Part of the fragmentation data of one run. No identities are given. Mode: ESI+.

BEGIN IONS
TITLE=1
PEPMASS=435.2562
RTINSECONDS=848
83.086 13
95.086 17
97.103 35
111.113 15
123.114 13
147.044 100
165.057 17
217.193 20
235.206 16
253.215 26
END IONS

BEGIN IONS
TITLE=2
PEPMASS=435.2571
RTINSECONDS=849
69.069 17
83.084 14
97.101 29
125.132 11
147.042 100
151.112 14
165.052 22
217.196 21
235.205 36
253.218 19
END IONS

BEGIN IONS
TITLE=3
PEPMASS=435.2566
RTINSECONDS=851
83.084 14
97.103 22
109.099 14
111.117 19
147.044 100
148.049 23
165.053 34
217.193 26
235.210 54
253.213 47
END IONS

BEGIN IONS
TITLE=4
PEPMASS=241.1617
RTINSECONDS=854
69.069 9
79.051 7
81.069 6
83.047 6
95.085 7
97.064 100
98.067 8
113.060 26
125.059 16
195.170 8
END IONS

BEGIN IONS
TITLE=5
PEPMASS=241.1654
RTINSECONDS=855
69.068 10
71.048 10
83.052 9
97.066 100
98.065 9
111.081 8
113.061 18
125.061 11
139.076 8
195.171 13
END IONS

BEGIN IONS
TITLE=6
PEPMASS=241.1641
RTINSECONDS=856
67.053 6
69.069 13
79.054 6
83.048 5
97.065 100
98.067 10
107.082 5
113.058 21
125.058 10
195.172 8
END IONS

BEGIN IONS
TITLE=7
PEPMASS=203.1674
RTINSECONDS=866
79.053 33
81.069 36
95.084 56
105.070 63
107.085 31
109.100 27
119.085 100
133.100 46
147.119 39
161.130 22
END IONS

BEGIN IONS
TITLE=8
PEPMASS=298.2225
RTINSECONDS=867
81.069 43
95.084 89
105.072 41
107.084 60
109.101 66
119.084 70
133.101 45
147.115 100
161.130 40
203.180 57
END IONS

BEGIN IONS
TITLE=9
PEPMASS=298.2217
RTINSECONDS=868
81.067 42
95.086 100
105.070 70
107.085 49
109.102 75
119.084 78
133.100 51
147.116 100
161.130 23
203.180 58
END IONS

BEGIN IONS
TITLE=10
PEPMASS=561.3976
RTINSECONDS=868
95.090 9
107.086 7
119.091 9
147.116 34
161.131 28
201.162 8
203.176 100
204.186 22
217.154 8
221.187 11
END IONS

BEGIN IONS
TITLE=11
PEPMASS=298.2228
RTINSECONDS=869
93.069 36
95.086 80
105.071 65
107.087 47
109.100 80
119.085 80
133.100 78
147.117 100
161.132 54
203.180 60
END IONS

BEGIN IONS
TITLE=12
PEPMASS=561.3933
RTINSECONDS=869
95.085 9
109.099 10
119.084 11
133.102 9
147.116 30
148.120 8
161.134 15
203.179 100
204.185 19
221.196 16
END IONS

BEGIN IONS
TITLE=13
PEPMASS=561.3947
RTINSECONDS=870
81.069 7
95.087 7
109.126 7
147.116 16
161.129 9
175.151 5
203.179 100
204.180 17
221.191 5
227.086 5
END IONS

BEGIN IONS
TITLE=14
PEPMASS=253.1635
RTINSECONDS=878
67.056 13
77.039 34
91.053 100
92.057 16
93.034 18
93.071 35
95.047 14
105.070 15
107.047 14
109.064 18
END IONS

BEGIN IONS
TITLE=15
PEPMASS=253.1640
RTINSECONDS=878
67.054 12
77.038 26
79.053 13
91.054 100
93.033 21
93.069 63
95.049 17
105.069 23
109.062 12
137.062 14
END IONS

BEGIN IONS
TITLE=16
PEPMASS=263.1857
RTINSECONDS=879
81.068 20
95.086 36
105.069 47
107.085 21
109.104 21
119.084 60
133.102 74
147.118 100
161.132 37
203.181 64
END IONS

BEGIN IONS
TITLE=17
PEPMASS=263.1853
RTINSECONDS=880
81.070 16
95.086 39
105.068 54
107.088 18
109.100 23
119.084 61
133.102 44
147.117 100
161.134 30
203.184 76
END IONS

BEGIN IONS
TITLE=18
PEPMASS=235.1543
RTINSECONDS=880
67.053 16
77.040 22
79.053 13
81.070 17
91.054 100
93.033 16
93.069 54
105.069 21
119.083 15
137.059 18
END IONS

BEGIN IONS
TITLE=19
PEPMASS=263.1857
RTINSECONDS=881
95.086 45
105.070 62
107.082 28
109.100 37
119.085 70
133.101 67
147.117 100
161.132 38
203.176 57
221.188 30
END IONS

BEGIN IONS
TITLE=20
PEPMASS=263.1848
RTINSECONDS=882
95.086 53
105.069 52
107.083 20
109.101 26
119.086 68
133.103 45
147.116 100
161.132 29
203.179 68
221.187 28
END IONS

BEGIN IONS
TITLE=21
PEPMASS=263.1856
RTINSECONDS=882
95.085 52
105.069 53
107.086 34
109.101 54
119.086 46
133.100 84
147.118 78
161.131 37
203.178 100
221.190 35
END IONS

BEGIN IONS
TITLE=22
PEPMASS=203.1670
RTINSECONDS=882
81.069 29
91.053 32
93.071 30
95.086 47
105.070 100
107.086 30
109.101 31
119.084 93
133.100 35
147.117 33
END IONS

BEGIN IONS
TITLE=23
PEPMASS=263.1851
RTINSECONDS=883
95.084 48
105.069 35
107.084 28
109.099 38
119.085 48
133.102 48
147.115 100
161.129 35
203.178 82
221.188 34
END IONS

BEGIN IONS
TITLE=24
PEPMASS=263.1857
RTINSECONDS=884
95.085 62
105.070 52
109.101 41
119.085 46
121.101 25
133.101 53
147.117 52
161.133 35
203.176 100
221.189 54
END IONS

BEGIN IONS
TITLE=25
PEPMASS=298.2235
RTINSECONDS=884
95.085 18
105.067 11
107.084 8
109.102 16
119.087 16
123.115 9
147.118 17
161.134 11
203.180 100
204.182 13
END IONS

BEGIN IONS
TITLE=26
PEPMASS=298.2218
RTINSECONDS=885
95.086 15
105.068 16
107.085 11
109.101 22
119.086 15
133.099 16
147.118 19
161.132 19
203.178 100
204.184 13
END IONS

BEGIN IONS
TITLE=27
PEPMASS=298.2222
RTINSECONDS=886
81.070 15
95.086 19
107.082 15
109.101 20
119.084 16
123.112 15
147.115 26
161.133 18
203.180 100
204.180 22
END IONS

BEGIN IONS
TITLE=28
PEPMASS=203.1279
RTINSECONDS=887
81.071 41
93.070 42
95.086 62
105.069 100
107.085 30
109.100 35
119.086 86
121.098 19
133.101 61
147.115 37
END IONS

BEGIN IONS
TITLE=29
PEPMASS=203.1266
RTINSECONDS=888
67.053 23
81.067 23
91.054 24
93.068 31
95.086 38
105.070 100
109.101 25
119.086 72
133.100 59
147.118 23
END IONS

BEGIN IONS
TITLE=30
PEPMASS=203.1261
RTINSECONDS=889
81.070 17
91.056 24
93.069 18
95.087 28
105.071 90
109.101 25
119.085 100
133.099 40
143.084 34
147.117 37
END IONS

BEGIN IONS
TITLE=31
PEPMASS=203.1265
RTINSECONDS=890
67.054 33
91.053 34
93.070 20
95.086 36
105.069 100
107.083 31
119.085 93
133.100 34
143.083 26
147.114 20
END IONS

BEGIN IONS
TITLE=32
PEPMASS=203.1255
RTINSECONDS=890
67.052 22
81.068 19
91.054 18
93.069 22
95.086 32
105.070 76
119.084 100
133.102 38
143.082 27
147.116 30
END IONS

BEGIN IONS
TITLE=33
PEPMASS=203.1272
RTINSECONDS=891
67.051 13
81.069 23
91.056 17
93.069 15
95.086 23
105.068 70
109.103 20
119.085 100
133.103 28
147.116 22
END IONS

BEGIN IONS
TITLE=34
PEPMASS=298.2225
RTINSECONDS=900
81.069 25
95.084 69
105.072 23
107.085 39
109.099 72
119.088 35
133.102 39
147.118 45
161.129 24
203.180 100
END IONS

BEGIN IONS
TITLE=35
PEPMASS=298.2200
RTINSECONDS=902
95.088 50
105.070 26
109.100 45
119.090 34
121.100 23
123.116 23
133.100 46
147.116 51
161.131 28
203.176 100
END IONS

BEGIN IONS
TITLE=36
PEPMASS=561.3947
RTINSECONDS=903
95.081 6
107.086 4
119.083 10
120.088 5
133.100 6
147.116 10
161.129 7
203.178 100
204.181 22
263.197 6
END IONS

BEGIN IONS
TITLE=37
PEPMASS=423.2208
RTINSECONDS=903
79.053 6
157.099 6
220.206 8
243.168 16
245.154 100
246.164 22
257.189 15
261.247 6
271.192 7
301.202 8
END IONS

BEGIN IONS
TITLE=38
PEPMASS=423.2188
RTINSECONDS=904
67.053 7
157.103 7
159.068 10
217.198 7
243.171 21
244.170 11
245.153 100
245.219 8
246.154 21
257.198 13
END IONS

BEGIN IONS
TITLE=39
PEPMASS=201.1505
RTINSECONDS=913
81.071 29
91.053 19
95.085 49
105.071 54
107.087 31
109.101 30
119.086 100
121.105 16
133.099 33
147.114 29
END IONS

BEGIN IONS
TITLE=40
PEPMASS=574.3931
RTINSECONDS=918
181.148 5
191.184 10
201.159 19
219.174 100
220.178 10
237.194 7
279.194 51
280.196 12
281.220 6
296.215 8
END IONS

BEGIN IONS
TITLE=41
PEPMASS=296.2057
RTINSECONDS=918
95.086 73
107.086 52
109.101 62
121.103 37
133.100 33
135.115 37
145.101 84
159.115 52
201.163 100
219.174 38
END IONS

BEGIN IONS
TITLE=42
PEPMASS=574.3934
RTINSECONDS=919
95.088 10
191.177 17
201.166 24
202.172 11
219.176 100
220.174 20
279.199 44
280.187 6
296.218 17
296.261 6
END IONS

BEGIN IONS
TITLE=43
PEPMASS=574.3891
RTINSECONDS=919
173.131 6
175.145 6
191.177 13
201.166 22
202.167 9
219.174 100
220.181 13
279.191 38
280.195 12
296.225 10
END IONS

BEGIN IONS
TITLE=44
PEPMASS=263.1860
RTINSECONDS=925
95.085 42
105.071 80
109.099 32
119.085 71
121.099 41
133.101 29
147.114 100
161.131 66
175.148 20
203.179 63
END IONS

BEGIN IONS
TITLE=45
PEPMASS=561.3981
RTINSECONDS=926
69.082 5
95.081 5
203.178 100
204.177 10
221.193 12
263.197 26
264.202 5
264.239 7
279.194 5
281.200 6
END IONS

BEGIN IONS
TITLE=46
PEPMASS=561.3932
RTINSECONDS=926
203.179 100
204.183 16
204.217 11
221.193 7
221.234 5
263.202 32
263.299 5
264.199 6
END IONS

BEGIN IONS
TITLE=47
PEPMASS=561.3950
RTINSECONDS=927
105.070 4
109.101 5
179.138 4
203.179 100
204.184 17
205.190 6
222.194 4
255.203 4
263.204 27
264.201 8
END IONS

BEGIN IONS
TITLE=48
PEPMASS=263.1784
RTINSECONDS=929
105.070 69
107.083 21
109.100 34
119.085 67
121.100 37
133.100 50
147.117 100
161.132 61
175.144 24
203.180 65
END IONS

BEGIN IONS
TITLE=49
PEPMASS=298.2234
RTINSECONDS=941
95.085 70
105.069 23
107.085 58
109.100 34
119.085 35
121.101 48
147.115 44
161.132 31
163.148 56
203.178 100
END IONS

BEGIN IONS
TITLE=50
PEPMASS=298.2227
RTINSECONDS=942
95.085 57
107.085 48
109.102 36
119.085 29
121.104 22
133.099 23
147.118 43
161.133 19
163.148 61
203.178 100
END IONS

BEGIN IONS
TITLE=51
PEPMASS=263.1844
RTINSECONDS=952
81.069 18
95.087 35
105.069 57
109.102 22
119.086 54
121.100 19
133.101 82
147.117 100
161.131 38
203.179 62
END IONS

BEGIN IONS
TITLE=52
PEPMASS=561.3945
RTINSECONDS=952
95.091 6
109.099 5
133.102 7
147.117 8
149.129 5
203.179 100
204.184 20
221.188 25
263.199 11
485.335 5
END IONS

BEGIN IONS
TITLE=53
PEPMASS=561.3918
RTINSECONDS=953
133.099 7
147.118 6
149.129 5
175.145 5
203.178 100
204.181 19
221.189 26
222.188 9
263.203 10
264.217 5
END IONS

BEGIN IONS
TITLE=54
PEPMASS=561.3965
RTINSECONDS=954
95.085 4
109.098 5
123.117 4
133.099 4
203.179 100
204.180 16
204.213 8
221.192 26
222.194 8
263.205 10
END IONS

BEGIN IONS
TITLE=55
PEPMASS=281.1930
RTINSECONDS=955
95.084 48
107.085 37
109.100 87
119.085 42
123.115 35
133.100 47
147.114 42
149.133 41
161.133 28
203.179 100
END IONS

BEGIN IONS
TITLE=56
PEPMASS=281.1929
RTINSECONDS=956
95.085 27
105.068 20
107.084 25
109.101 36
119.084 36
121.099 20
123.117 15
133.100 27
147.116 60
203.179 100
END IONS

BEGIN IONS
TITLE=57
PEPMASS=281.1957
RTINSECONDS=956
95.084 33
107.085 26
109.101 41
119.086 24
121.102 18
133.101 24
147.117 68
149.129 16
161.132 24
203.178 100
END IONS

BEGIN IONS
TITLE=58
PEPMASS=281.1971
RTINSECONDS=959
95.085 28
105.070 15
107.086 12
109.100 19
119.085 24
133.100 26
147.116 59
161.131 23
203.179 100
204.181 19
END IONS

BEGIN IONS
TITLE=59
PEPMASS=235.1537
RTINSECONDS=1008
65.037 15
67.052 22
77.039 27
91.055 100
93.033 10
93.070 58
105.069 21
109.065 22
119.086 19
137.055 17
END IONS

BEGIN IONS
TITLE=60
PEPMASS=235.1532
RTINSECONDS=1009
65.039 13
67.054 15
77.037 31
91.055 100
93.033 25
93.069 69
105.067 37
119.047 24
133.102 20
137.059 19
END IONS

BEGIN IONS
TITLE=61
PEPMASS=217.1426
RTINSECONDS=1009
93.070 11
105.070 47
106.070 7
107.084 12
119.083 15
121.064 15
121.101 7
133.064 100
134.070 8
147.080 20
END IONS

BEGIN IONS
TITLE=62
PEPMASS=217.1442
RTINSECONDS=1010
91.055 6
93.069 6
105.071 26
117.070 6
119.082 9
121.064 11
121.095 7
133.065 100
134.067 13
147.079 25
END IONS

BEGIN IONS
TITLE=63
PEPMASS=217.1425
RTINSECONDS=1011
79.052 13
81.071 6
91.054 10
105.071 32
119.087 8
121.064 11
132.058 6
133.065 100
134.066 8
147.080 26
END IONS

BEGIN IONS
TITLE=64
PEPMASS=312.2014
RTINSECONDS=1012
67.054 13
91.053 45
93.031 25
93.069 55
109.102 13
111.042 18
119.085 19
133.063 13
137.060 100
189.162 15
END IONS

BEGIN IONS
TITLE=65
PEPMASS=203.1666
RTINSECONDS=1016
79.055 17
81.069 56
91.054 18
93.069 81
95.086 34
105.069 37
107.085 25
119.084 23
121.101 100
147.116 21
END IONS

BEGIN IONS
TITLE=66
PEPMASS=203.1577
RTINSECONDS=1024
79.053 36
81.069 74
91.055 39
93.071 39
95.084 83
105.069 100
107.086 47
109.100 42
119.084 83
147.117 65
END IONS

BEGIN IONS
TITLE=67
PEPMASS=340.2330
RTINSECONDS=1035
95.085 71
105.071 36
107.084 50
109.100 56
119.084 42
121.100 38
133.102 49
147.117 99
161.132 49
203.181 100
END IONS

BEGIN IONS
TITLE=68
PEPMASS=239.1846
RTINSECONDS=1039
67.053 34
69.067 43
81.070 79
83.085 11
85.066 14
93.068 15
95.085 100
105.071 10
109.102 23
123.118 15
END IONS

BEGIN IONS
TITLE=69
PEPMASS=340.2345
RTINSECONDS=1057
81.068 17
95.084 44
107.085 18
109.104 18
119.085 22
133.103 37
147.117 54
161.130 21
203.175 100
221.187 25
END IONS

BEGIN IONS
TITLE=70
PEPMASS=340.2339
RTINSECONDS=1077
95.086 20
105.070 15
119.085 26
121.102 8
133.101 28
147.114 25
161.129 20
175.141 9
203.179 100
204.178 28
END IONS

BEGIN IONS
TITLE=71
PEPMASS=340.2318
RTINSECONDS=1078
81.068 6
95.087 10
109.099 9
119.085 15
133.101 13
147.115 27
161.130 18
175.152 5
203.177 100
204.183 22
END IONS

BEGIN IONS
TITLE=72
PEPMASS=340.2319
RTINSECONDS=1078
95.086 12
105.069 8
109.098 7
119.085 15
123.113 6
133.100 11
147.118 15
161.134 9
203.178 100
204.181 20
END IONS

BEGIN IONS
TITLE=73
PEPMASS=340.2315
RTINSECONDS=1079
95.085 9
105.071 9
109.100 9
119.084 14
121.100 6
133.100 9
147.116 20
161.134 15
203.179 100
204.184 16
END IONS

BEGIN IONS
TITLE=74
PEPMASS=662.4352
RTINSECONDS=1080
203.178 100
204.185 22
204.218 10
263.201 47
264.205 7
340.242 36
341.253 6
439.214 5
550.459 5
END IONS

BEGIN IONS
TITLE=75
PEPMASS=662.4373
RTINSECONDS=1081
203.179 100
204.184 10
220.833 5
263.199 44
264.190 8
269.203 5
323.217 5
340.247 23
513.305 5
559.386 5
END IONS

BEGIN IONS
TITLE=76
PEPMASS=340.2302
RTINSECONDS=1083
81.071 9
95.084 13
105.068 13
109.100 20
119.085 43
133.102 17
147.116 27
161.132 23
203.179 100
204.183 13
END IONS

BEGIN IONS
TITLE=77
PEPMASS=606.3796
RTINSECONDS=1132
377.322 22
379.332 15
405.318 15
423.323 100
424.325 35
425.339 27
451.319 56
452.320 29
469.329 35
470.334 15
END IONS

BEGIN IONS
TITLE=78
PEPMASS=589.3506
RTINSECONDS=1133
377.316 25
379.335 33
405.311 23
423.323 100
424.328 54
425.342 26
451.314 58
451.386 17
452.323 19
469.330 29
END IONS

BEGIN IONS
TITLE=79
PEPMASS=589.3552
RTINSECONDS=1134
377.319 17
379.331 19
405.314 21
423.322 100
424.325 41
425.337 17
451.319 69
452.316 26
469.324 41
470.329 17
END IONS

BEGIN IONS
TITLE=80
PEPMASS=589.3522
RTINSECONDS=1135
267.205 15
377.321 40
379.328 23
405.312 21
423.324 100
424.329 25
425.333 18
451.317 50
452.330 18
469.332 42
END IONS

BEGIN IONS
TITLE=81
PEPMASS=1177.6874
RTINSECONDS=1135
423.327 33
425.336 11
451.318 22
452.302 11
469.325 100
470.328 21
511.337 13
529.343 71
530.345 32
589.387 9
END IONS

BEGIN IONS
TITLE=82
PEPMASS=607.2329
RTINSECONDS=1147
79.058 71
193.170 65
276.145 68
451.318 69
467.098 77
485.324 72
486.366 77
547.234 100
END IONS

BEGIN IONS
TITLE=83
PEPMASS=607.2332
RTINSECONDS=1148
111.075 62
127.108 81
148.119 72
163.150 67
193.249 63
422.291 73
423.327 95
547.232 100
580.236 68
590.370 65
END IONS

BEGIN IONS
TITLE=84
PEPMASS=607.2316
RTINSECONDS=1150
163.169 57
394.325 57
440.304 50
451.317 57
462.373 58
468.355 53
472.337 54
486.310 100
547.228 69
548.220 52
END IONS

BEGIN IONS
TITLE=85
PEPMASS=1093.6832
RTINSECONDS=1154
423.332 6
425.341 6
451.312 27
452.304 7
452.346 6
469.326 100
470.327 39
470.560 8
487.342 12
488.338 7
END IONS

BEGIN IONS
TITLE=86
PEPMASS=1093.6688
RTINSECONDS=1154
405.334 5
423.320 7
441.354 5
451.322 32
452.324 10
469.328 100
470.327 31
470.408 7
471.340 7
487.344 12
END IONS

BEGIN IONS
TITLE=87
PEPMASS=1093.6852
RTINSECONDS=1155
241.095 8
423.337 15
425.347 8
433.351 8
451.317 23
452.351 7
469.331 100
470.330 43
471.357 7
487.334 13
END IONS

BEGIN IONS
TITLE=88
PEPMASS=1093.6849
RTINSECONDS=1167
311.189 6
423.314 5
451.313 30
452.322 6
469.329 100
470.335 29
487.345 6
488.346 5
511.338 7
529.348 5
END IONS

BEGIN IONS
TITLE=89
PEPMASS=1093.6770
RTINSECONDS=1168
371.297 6
408.336 5
423.324 6
423.422 6
451.318 16
452.309 6
469.324 100
470.333 21
488.343 5
511.363 10
END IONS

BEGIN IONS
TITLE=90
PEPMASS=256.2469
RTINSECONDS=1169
72.045 11
74.061 18
81.071 8
83.086 15
88.074 100
97.062 6
102.091 50
116.105 15
123.111 9
158.144 13
END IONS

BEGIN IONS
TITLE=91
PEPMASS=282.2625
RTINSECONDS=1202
69.069 61
71.084 39
81.068 29
83.085 100
93.069 16
95.084 35
97.101 52
100.076 19
109.098 21
114.092 18
END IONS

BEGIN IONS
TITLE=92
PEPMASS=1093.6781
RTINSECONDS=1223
407.323 7
423.330 14
433.314 5
451.319 31
452.327 8
469.331 100
470.335 31
471.333 8
487.333 9
488.342 7
END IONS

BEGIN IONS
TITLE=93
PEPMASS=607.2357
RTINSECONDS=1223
95.093 42
203.154 47
341.265 44
547.222 62
548.224 100
589.258 40
END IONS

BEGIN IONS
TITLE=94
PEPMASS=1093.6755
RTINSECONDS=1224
249.180 4
423.341 5
451.321 21
452.324 10
469.330 100
470.333 38
471.343 4
487.342 13
488.340 7
938.681 4
END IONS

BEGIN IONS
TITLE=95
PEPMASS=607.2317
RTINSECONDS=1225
119.115 28
203.177 20
311.076 22
547.221 100
548.226 24
END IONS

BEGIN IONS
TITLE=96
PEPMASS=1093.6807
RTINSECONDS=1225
359.295 5
423.316 7
433.320 6
451.311 20
452.340 15
469.329 100
470.330 24
471.345 7
487.335 13
488.339 7
END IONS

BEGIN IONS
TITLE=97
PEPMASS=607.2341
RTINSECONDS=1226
227.172 44
243.160 56
451.328 43
455.931 43
469.350 45
486.335 50
547.245 100
547.386 45
573.503 48
END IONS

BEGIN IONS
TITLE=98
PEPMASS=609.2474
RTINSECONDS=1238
235.271 35
454.290 32
531.275 31
591.249 100
592.271 32
592.335 41
END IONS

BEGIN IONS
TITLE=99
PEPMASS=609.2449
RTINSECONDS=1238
76.057 19
233.156 18
419.328 20
543.383 18
559.260 24
591.270 100
591.379 28
592.276 23
END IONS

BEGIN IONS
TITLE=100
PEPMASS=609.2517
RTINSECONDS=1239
301.274 24
531.235 23
550.326 24
591.278 100
592.250 57
607.495 20
END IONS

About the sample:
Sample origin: Eremophila oppositifolia
Mass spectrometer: micrOTOF-Q II
Study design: Leaf extracts of 291 species and subspecies of the plant tribe Myoporeae, mainly Eremophila, were profiled by untargeted LC-MS/MS to build a molecular network of chemical diversity. Samples are grouped by phylogenetic clade, leaf traits, pollination, distribution and traditional use. Pooled QC samples are included.
Sample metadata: setting: eremean; phylogenetic clade: h; material: leaf extract
Dataset: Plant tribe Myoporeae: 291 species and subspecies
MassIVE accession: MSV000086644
